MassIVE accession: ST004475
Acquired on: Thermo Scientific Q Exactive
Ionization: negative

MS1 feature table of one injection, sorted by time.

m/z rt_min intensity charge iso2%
78.936 10.21 1.1e5 - -
156.998 10.21 6.4e4 - -
190.935 10.22 9.1e4 - -
96.939 10.23 3.1e5 - -
141.070 10.23 2.0e5 - -
240.977 10.23 6.1e4 - -
97.000 10.24 3.4e5 - -
191.104 10.24 8.5e4 - -
244.084 10.24 5.2e4 - -
83.049 10.24 4.6e4 - -
168.113 10.24 3.1e4 - -
122.985 10.25 1.2e5 - -
148.906 10.25 8.4e4 - -
362.039 10.25 4.6e4 - -
97.000 10.28 3.3e5 - -
224.803 10.28 4.4e4 - -
242.202 10.28 4.0e4 - -
175.025 10.29 5.5e4 - -
242.200 10.29 4.2e4 - -
156.999 10.30 7.7e4 - -
83.001 10.30 4.1e4 - -
241.960 10.30 3.7e4 - -
122.033 10.31 1.7e5 1 -
324.083 10.32 4.6e4 - -
97.000 10.35 2.7e5 - -
140.964 10.35 2.0e5 - -
78.937 10.36 9.2e4 - -
190.936 10.36 7.6e4 - -
128.045 10.36 4.8e4 - -
78.982 10.38 9.2e4 - -
191.105 10.38 6.9e4 - -
96.960 10.39 2.4e5 - -
97.000 10.39 2.3e5 - -
78.937 10.39 6.8e4 - -
190.936 10.39 6.2e4 - -
173.104 10.40 3.6e5 - -
105.955 10.40 6.2e4 - -
96.939 10.41 2.7e5 - -
97.000 10.44 2.4e5 - -
78.981 10.44 7.0e4 - -
191.104 10.44 6.0e4 - -
141.070 10.45 2.0e5 - -
134.865 10.45 1.2e5 - -
123.027 10.46 4.5e4 - -
652.171 10.46 3.4e4 - -
140.963 10.47 1.5e5 - -
132.868 10.51 2.0e5 - -
134.866 10.53 7.8e4 - -
105.955 10.53 7.1e4 - -
83.001 10.53 4.5e4 - -
136.863 10.54 5.3e4 - -
306.067 10.55 3.6e4 - -
115.004 10.56 6.7e4 - -
78.982 10.56 4.9e4 - -
667.064 10.57 3.7e5 1 44
333.029 10.57 2.6e5 2 -
96.960 10.57 1.9e5 - -
334.026 10.57 1.3e5 2 -
104.021 10.57 8.1e4 - -
709.122 10.57 3.2e4 - -
141.071 10.58 2.0e5 - -
105.955 10.58 7.0e4 - -
633.126 10.58 5.1e4 1 -
191.105 10.58 4.2e4 - -
335.025 10.58 3.2e4 - -
97.000 10.59 2.0e5 - -
148.906 10.59 7.0e4 - -
620.020 10.60 3.2e4 - -
96.960 10.64 1.9e5 - -
96.939 10.65 1.8e5 - -
140.964 10.66 2.1e5 - -
189.040 10.68 3.1e4 - -
481.977 10.70 7.7e4 - -
402.011 10.71 3.9e4 - -
105.955 10.72 5.5e4 - -
141.071 10.74 2.1e5 - -
423.030 10.74 8.2e4 - -
122.033 10.75 1.8e5 - -
217.108 10.75 3.2e4 - -
140.964 10.78 1.8e5 - -
165.038 10.80 4.1e4 - -
85.004 10.81 3.2e4 - -
141.070 10.82 1.9e5 - -
96.960 10.84 1.9e5 - -
105.017 10.85 1.6e5 - -
96.939 10.86 1.3e5 - -
105.955 10.86 5.7e4 - -
83.001 10.86 4.0e4 - -
78.937 10.86 3.8e4 - -
141.070 10.88 2.0e5 - -
96.939 10.91 1.4e5 - -
238.910 10.92 3.7e4 - -
97.001 10.95 9.9e4 - -
105.955 10.95 4.8e4 - -
83.050 10.95 3.5e4 - -
115.004 10.96 5.2e4 - -
96.960 10.97 1.9e5 - -
83.001 10.97 4.7e4 - -
140.963 10.98 2.0e5 - -
442.017 10.98 4.0e4 - -
